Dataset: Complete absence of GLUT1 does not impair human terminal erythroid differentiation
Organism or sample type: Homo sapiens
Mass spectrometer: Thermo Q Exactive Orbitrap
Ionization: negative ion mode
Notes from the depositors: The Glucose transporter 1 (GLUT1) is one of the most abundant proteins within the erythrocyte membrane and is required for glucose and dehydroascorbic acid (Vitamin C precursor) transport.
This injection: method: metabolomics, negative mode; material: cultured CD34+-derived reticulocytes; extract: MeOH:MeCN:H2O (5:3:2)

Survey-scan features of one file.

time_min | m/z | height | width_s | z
3.34 | 426.1866 | 7.0e3 | 5 | -
3.34 | 172.1413 | 6.5e3 | 7 | -
3.34 | 583.3804 | 6.2e3 | 3 | -
3.34 | 227.1647 | 5.9e3 | 4 | -
3.34 | 130.9428 | 5.2e3 | 4 | -
3.35 | 152.0011 | 6.8e3 | 6 | -
3.36 | 125.8986 | 1.2e4 | 4 | -
3.36 | 143.0337 | 6.5e3 | 15 | -
3.36 | 718.5302 | 8.3e3 | 7 | -
3.39 | 125.8986 | 1.4e4 | 3 | -
3.39 | 367.3578 | 8.4e3 | 5 | -
3.39 | 80.9635 | 8.0e3 | 6 | -
3.39 | 315.1451 | 6.9e3 | 4 | -
3.39 | 476.3851 | 8.5e3 | 4 | -
3.39 | 211.1333 | 8.0e3 | 21 | -
3.39 | 522.3907 | 6.8e3 | 5 | -
3.39 | 297.2797 | 6.8e3 | 2 | -
3.39 | 365.0882 | 6.7e3 | 4 | -
3.39 | 341.1958 | 4.9e3 | 4 | -
3.40 | 376.2355 | 1.4e4 | 10 | -
3.40 | 578.3460 | 1.1e4 | 16 | -
3.40 | 187.1330 | 8.7e3 | 8 | -
3.40 | 239.0666 | 6.8e3 | 7 | -
3.40 | 227.1284 | 6.8e3 | 5 | -
3.40 | 809.5165 | 6.7e3 | 3 | -
3.41 | 271.1187 | 8.0e3 | 6 | -
3.43 | 477.3583 | 2.9e4 | 3 | -
3.43 | 125.8981 | 1.8e4 | 8 | -
3.43 | 463.3427 | 1.1e4 | 2 | -
3.43 | 423.3308 | 8.2e3 | 3 | -
3.43 | 136.0390 | 7.4e3 | 8 | -
3.43 | 179.9879 | 6.7e3 | 6 | -
3.43 | 804.6128 | 5.7e3 | 3 | -
3.44 | 146.9647 | 1.0e4 | 39 | -
3.44 | 453.3138 | 9.9e3 | 2 | -
3.44 | 113.0229 | 6.5e3 | 3 | -
3.44 | 513.3569 | 2.0e4 | 28 | 1
3.44 | 384.2674 | 1.5e4 | 10 | -
3.44 | 273.0977 | 7.2e3 | 4 | -
3.44 | 90.0082 | 6.9e3 | 3 | -
3.44 | 68.0125 | 5.9e3 | 3 | -
3.45 | 422.3276 | 2.6e4 | 9 | -
3.45 | 374.2381 | 2.2e4 | 7 | -
3.45 | 398.2829 | 1.8e4 | 8 | -
3.45 | 470.2608 | 1.4e4 | 19 | -
3.45 | 160.9420 | 9.0e3 | 6 | -
3.46 | 757.6562 | 5.1e4 | 3 | 1
3.46 | 589.4685 | 4.8e4 | 3 | -
3.46 | 445.3717 | 4.4e4 | 3 | -
3.46 | 485.2708 | 4.1e4 | 19 | 1
3.46 | 293.1795 | 3.6e4 | 40 | -
3.46 | 341.2230 | 3.3e4 | 3 | -
3.46 | 351.2513 | 2.7e4 | 3 | -
3.46 | 680.4781 | 1.6e4 | 10 | -
3.46 | 394.2962 | 1.5e4 | 12 | -
3.46 | 267.1435 | 1.5e4 | 12 | -
3.46 | 298.1561 | 1.5e4 | 10 | -
3.46 | 140.9849 | 1.4e4 | 17 | -
3.46 | 684.4553 | 1.4e4 | 13 | 2
3.46 | 369.2580 | 1.1e4 | 2 | -
3.46 | 166.0134 | 1.1e4 | 32 | -
3.46 | 367.2249 | 1.0e4 | 2 | -
3.46 | 128.9315 | 9.6e3 | 21 | -
3.46 | 130.0495 | 9.2e3 | 18 | -
3.46 | 363.1849 | 8.2e3 | 7 | -
3.46 | 141.0181 | 7.7e3 | 3 | -
3.46 | 827.5640 | 7.7e3 | 3 | -
3.46 | 131.0155 | 7.2e3 | 3 | -
3.46 | 319.2409 | 3.7e4 | 3 | -
3.46 | 329.2696 | 3.0e4 | 3 | -
3.46 | 159.0287 | 7.9e3 | 13 | -
3.47 | 567.5352 | 3.1e4 | 2 | -
3.47 | 523.3485 | 1.6e4 | 2 | -
3.47 | 381.2410 | 1.4e4 | 2 | -
3.47 | 590.4714 | 2.2e4 | 3 | -
3.47 | 925.8440 | 1.6e4 | 3 | -
3.47 | 248.0798 | 1.6e4 | 21 | -
3.47 | 720.4973 | 1.1e4 | 15 | -
3.47 | 744.1398 | 1.0e4 | 12 | -
3.47 | 645.1303 | 1.0e4 | 10 | -
3.47 | 769.5564 | 1.0e4 | 37 | -
3.47 | 598.4972 | 9.9e3 | 7 | -
3.47 | 337.2053 | 9.0e3 | 7 | -
3.47 | 136.9899 | 7.4e3 | 4 | -
3.48 | 818.5452 | 1.3e4 | 28 | -
3.49 | 135.9696 | 7.4e4 | 48 | -
3.49 | 821.5668 | 2.4e4 | 14 | -
3.49 | 475.3903 | 1.1e4 | 2 | -
3.49 | 181.0244 | 9.4e3 | 5 | -
3.49 | 282.2519 | 9.3e3 | 3 | -
3.49 | 79.9558 | 8.9e3 | 27 | -
3.49 | 155.1066 | 8.7e3 | 7 | -
3.49 | 87.0435 | 7.6e3 | 4 | -
3.49 | 720.1499 | 7.4e3 | 2 | -
3.49 | 309.2797 | 6.0e4 | 4 | 1
3.49 | 408.3117 | 2.4e4 | 8 | -
3.49 | 137.9853 | 1.6e4 | 32 | -
3.49 | 764.5568 | 1.4e4 | 16 | -
3.49 | 126.9345 | 1.4e4 | 32 | -
3.49 | 705.4786 | 9.9e3 | 2 | -
